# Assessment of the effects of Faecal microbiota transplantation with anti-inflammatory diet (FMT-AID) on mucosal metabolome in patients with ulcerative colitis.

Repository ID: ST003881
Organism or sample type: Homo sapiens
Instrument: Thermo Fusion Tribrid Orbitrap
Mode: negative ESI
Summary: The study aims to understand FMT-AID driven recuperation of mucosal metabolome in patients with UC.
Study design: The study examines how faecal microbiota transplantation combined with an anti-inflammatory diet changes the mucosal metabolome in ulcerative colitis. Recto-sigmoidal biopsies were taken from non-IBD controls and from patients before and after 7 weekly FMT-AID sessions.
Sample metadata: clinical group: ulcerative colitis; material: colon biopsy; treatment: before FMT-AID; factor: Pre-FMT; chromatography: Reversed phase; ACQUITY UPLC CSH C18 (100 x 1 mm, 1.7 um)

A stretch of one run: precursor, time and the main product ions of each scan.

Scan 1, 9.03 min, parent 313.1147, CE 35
313.119 122
289.350 38
269.130 55
267.109 120
254.106 72
249.098 85
225.062 72
207.051 999
185.008 89
183.011 41
180.999 54
165.004 40
134.061 75
101.912 40
99.970 36
52.026 40
50.022 33
50.008 31

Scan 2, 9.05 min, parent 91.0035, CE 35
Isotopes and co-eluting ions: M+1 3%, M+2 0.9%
87.807 713
84.094 798
73.077 743
72.708 740
63.698 647
61.099 999
61.093 766

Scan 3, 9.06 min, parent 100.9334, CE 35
100.933 999
83.931 390
54.060 176

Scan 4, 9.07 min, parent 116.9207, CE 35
100.926 49
99.925 999
73.029 43

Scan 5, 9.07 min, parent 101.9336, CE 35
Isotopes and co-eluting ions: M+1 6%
99.926 999
94.144 639
90.485 757
74.568 693
65.474 748
57.217 818

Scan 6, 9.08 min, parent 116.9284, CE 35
116.928 846
100.926 40
99.925 999
73.029 43

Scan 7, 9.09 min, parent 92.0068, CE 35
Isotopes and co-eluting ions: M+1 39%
86.613 871
82.148 729
78.005 780
76.704 927
71.207 781
65.195 951
59.720 840
59.166 743
51.866 887
51.693 999

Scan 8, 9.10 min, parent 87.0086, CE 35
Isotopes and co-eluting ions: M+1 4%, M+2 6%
87.008 999

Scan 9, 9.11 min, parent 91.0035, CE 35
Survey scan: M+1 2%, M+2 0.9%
71.538 999
70.031 819
67.691 910
62.494 945
59.334 833
56.597 811
56.065 767
50.584 812

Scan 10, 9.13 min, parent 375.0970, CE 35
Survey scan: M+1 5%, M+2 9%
311.081 999
289.755 33
267.018 127
207.051 32
147.885 31
123.137 31
113.919 33
102.957 86
96.960 34
92.938 30

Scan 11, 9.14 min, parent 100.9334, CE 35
100.933 999
85.044 120
83.931 430
73.999 110

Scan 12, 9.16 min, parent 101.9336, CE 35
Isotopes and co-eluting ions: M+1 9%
97.360 999
78.430 864
77.821 745
74.117 926
71.446 859
55.438 744

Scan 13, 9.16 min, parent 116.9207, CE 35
100.926 38
99.925 999
73.029 36

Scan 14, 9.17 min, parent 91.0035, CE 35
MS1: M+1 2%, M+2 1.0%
87.922 968
79.052 821
74.517 785
72.124 999
65.271 879
59.427 902
54.186 919
53.377 939
51.529 919

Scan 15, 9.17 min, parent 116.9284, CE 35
116.928 878
100.926 49
99.925 999
73.029 45

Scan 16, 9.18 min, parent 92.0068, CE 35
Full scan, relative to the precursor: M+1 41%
75.066 948
61.302 866
58.234 961
54.493 921
52.550 999

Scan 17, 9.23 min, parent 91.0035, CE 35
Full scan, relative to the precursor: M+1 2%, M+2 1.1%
75.929 901
63.898 841
63.095 999
60.995 908

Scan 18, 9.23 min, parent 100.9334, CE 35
100.933 999
83.931 480
57.034 143

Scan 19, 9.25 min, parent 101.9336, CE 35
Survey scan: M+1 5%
89.114 842
89.044 985
66.094 999

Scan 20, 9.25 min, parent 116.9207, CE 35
100.926 36
99.926 999
73.029 36

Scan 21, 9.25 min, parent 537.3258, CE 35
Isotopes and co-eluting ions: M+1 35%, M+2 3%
537.325 999
531.527 28
450.203 29
228.800 28
223.030 25
152.997 28
96.960 97
61.027 22

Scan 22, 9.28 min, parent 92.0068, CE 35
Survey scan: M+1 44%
84.936 868
81.915 873
77.286 927
76.199 994
74.150 883
57.074 999
52.615 906

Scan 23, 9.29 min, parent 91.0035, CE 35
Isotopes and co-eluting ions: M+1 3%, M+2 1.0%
80.818 893
69.102 999
60.948 901
56.355 957

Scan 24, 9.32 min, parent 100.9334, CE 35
100.933 999
92.063 135
91.012 132
83.931 416

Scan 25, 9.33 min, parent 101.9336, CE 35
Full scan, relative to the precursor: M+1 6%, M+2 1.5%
97.057 999
83.930 864
74.007 824
54.067 872

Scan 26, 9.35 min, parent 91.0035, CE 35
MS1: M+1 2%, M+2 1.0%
66.007 880
61.452 930
58.735 839
56.849 999

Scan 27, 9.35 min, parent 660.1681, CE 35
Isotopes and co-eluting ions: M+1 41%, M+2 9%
570.172 999
526.182 90
511.159 183

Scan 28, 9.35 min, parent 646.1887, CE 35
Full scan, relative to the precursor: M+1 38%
646.189 41
570.172 999
526.183 116
511.159 260

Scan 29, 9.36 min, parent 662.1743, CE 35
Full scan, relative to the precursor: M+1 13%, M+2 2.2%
572.178 999
571.175 279
570.171 122
528.187 59
527.183 44
526.181 36
513.165 110
512.161 87
511.158 41

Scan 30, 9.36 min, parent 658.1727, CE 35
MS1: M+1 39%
572.179 41
568.177 999
568.125 33
524.188 93
509.163 187

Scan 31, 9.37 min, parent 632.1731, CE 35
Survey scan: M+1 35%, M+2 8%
632.173 37
571.176 33
570.172 999
526.183 98
511.158 223

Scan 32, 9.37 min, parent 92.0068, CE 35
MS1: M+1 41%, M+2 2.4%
57.170 999
56.016 920

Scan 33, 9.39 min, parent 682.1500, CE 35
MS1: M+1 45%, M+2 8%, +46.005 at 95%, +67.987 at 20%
636.143 160
592.307 106
592.154 999
570.170 292
526.178 175
525.174 216
511.158 380
425.031 110
407.010 103
341.838 99
305.004 105
298.155 109
297.152 624
278.181 104
266.043 102
195.024 129
172.204 107
67.963 104

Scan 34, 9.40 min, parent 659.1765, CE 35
570.172 999
569.180 384
568.177 47
526.182 92
525.185 50
511.158 163
510.166 49
150.007 31
149.999 34
149.991 48
149.983 53
149.974 31

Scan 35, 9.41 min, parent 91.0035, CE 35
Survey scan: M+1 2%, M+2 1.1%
73.243 999
63.891 805
51.586 841

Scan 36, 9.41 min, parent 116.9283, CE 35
116.928 840
100.926 41
99.926 999
73.029 35

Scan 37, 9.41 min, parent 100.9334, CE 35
100.933 999
94.070 122
83.931 280
62.980 120
50.073 146
50.023 115

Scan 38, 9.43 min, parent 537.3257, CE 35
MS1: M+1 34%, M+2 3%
537.326 999
468.476 28
280.711 27
96.960 54
89.108 26
85.945 24
60.022 25

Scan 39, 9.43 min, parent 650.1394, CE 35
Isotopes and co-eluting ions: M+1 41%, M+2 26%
570.172 999
537.325 233
511.157 246
499.968 144
458.514 146
304.674 118
287.699 129
275.169 537
265.147 226
150.006 143
149.998 214
149.990 286
149.981 251
149.973 221
149.965 201
96.960 215
91.985 120
79.957 140

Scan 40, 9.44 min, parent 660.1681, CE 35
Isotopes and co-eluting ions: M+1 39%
602.162 104
570.172 999
526.182 94
511.159 192
420.250 40

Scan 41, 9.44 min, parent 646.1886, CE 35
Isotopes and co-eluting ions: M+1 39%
646.188 31
570.172 999
526.182 67
511.159 222

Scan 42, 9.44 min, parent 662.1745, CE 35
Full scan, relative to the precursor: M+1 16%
586.161 90
572.178 999
571.176 253
570.173 127
528.189 100
513.164 126
512.160 99
511.157 43
486.688 30
411.025 35
329.114 33
287.221 31
201.115 36
105.922 30

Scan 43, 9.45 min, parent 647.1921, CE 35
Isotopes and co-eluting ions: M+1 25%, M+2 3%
571.175 999
570.171 110
536.405 49
527.187 79
512.160 192
308.117 49
267.320 50
206.844 53
152.918 44

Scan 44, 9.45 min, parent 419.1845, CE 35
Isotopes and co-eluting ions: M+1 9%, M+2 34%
374.245 999

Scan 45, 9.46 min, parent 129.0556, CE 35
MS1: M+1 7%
129.056 38
98.939 999
97.931 88
57.977 31

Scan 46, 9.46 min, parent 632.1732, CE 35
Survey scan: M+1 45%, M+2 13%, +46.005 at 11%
582.128 145
570.172 999
550.094 136
526.183 179
511.161 205
358.174 134
257.176 222
257.049 169
256.191 183
215.762 140
180.092 125
158.153 152
89.903 122
81.927 129
70.986 110
67.979 114

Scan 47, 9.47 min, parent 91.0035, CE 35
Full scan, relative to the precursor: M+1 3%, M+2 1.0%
73.569 999
72.472 819
66.960 916
64.837 822
60.428 934
58.912 825
55.847 807
54.370 800
53.937 784
53.289 865

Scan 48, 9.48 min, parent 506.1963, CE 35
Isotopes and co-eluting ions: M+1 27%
130.944 551
100.933 999

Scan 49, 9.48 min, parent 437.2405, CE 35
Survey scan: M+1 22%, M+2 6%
173.536 33
61.988 999

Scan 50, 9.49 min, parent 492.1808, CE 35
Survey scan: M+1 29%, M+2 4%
116.928 999
99.925 31

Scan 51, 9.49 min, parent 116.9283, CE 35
116.928 865
100.926 35
99.926 999
73.029 45

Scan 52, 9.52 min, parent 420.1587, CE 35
374.245 999

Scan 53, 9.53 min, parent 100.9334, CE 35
100.933 999
83.931 325
74.895 108

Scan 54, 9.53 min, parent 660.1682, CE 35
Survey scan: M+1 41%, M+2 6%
571.175 31
570.172 999
526.182 89
525.173 32
511.158 198
496.135 32

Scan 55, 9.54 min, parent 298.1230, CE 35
253.111 40
252.115 999
251.114 164
237.030 45
235.101 32
234.105 628
233.104 120
208.051 80
207.051 61
184.015 79
183.012 84
122.032 32
121.032 75

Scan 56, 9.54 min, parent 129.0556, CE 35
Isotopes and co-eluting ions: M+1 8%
129.055 38
98.939 999
97.931 90
85.029 50
81.936 36

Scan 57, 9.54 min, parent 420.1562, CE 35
374.245 999

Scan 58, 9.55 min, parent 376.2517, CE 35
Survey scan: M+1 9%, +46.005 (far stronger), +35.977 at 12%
376.251 999
337.281 16
331.153 41
309.172 31
304.065 14
290.186 18
283.264 47
247.170 19
233.113 23
232.109 27
209.154 79
152.084 37
99.009 48

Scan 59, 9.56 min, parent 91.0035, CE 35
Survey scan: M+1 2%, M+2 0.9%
76.373 856
72.976 712
71.704 999
69.371 855
56.453 938
51.393 864
50.005 779

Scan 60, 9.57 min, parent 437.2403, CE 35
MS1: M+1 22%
173.542 31
61.988 999

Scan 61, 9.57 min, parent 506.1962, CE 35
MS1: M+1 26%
130.944 560
100.933 999

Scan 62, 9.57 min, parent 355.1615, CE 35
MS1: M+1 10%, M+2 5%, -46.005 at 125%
309.171 112
267.109 37
249.098 432
209.154 102
207.051 999
180.999 48
165.004 35
152.084 134

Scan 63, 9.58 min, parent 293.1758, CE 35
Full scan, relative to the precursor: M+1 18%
293.176 51
236.105 664
221.155 999
220.147 461
205.123 56
192.115 64
177.092 42
71.014 67

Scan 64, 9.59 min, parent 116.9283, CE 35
116.928 822
100.926 46
99.926 999
73.029 38

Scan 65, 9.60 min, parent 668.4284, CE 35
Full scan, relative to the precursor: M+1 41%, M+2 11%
293.176 852
236.105 999
221.154 934
220.147 226
71.014 75

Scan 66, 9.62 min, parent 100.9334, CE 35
100.933 999
83.931 303
52.047 70
52.006 74

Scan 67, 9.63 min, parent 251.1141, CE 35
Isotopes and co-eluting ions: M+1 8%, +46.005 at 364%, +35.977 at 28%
233.103 999
170.175 478
136.894 657
109.029 586
85.904 538
79.957 693
69.079 603
53.952 514

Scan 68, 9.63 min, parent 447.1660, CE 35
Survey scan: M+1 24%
386.338 55
311.168 151
279.233 592
242.943 97
212.768 50
209.116 47
174.956 534
149.001 131
146.961 113
135.045 999
130.944 167
110.985 58
100.933 164
91.055 147
78.959 201
61.988 66

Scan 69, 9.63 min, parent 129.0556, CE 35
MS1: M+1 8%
98.939 999
97.931 119
85.029 34
81.936 37

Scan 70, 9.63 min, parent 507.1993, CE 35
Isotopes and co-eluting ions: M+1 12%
279.233 34
131.944 214
130.944 542
101.933 392
100.933 999

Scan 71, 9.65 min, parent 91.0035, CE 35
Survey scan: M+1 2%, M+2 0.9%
86.013 841
84.725 976
80.717 784
73.959 726
71.705 706
65.225 999
52.821 704

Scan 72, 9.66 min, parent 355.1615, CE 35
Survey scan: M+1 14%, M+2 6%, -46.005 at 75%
309.171 67
267.109 34
249.098 467
209.155 53
207.051 999
180.999 59
165.004 42
152.084 71

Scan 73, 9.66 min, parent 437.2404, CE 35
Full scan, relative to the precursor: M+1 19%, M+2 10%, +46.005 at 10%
61.988 999

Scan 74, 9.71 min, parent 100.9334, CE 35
100.933 999
84.062 74
83.931 341
74.008 86
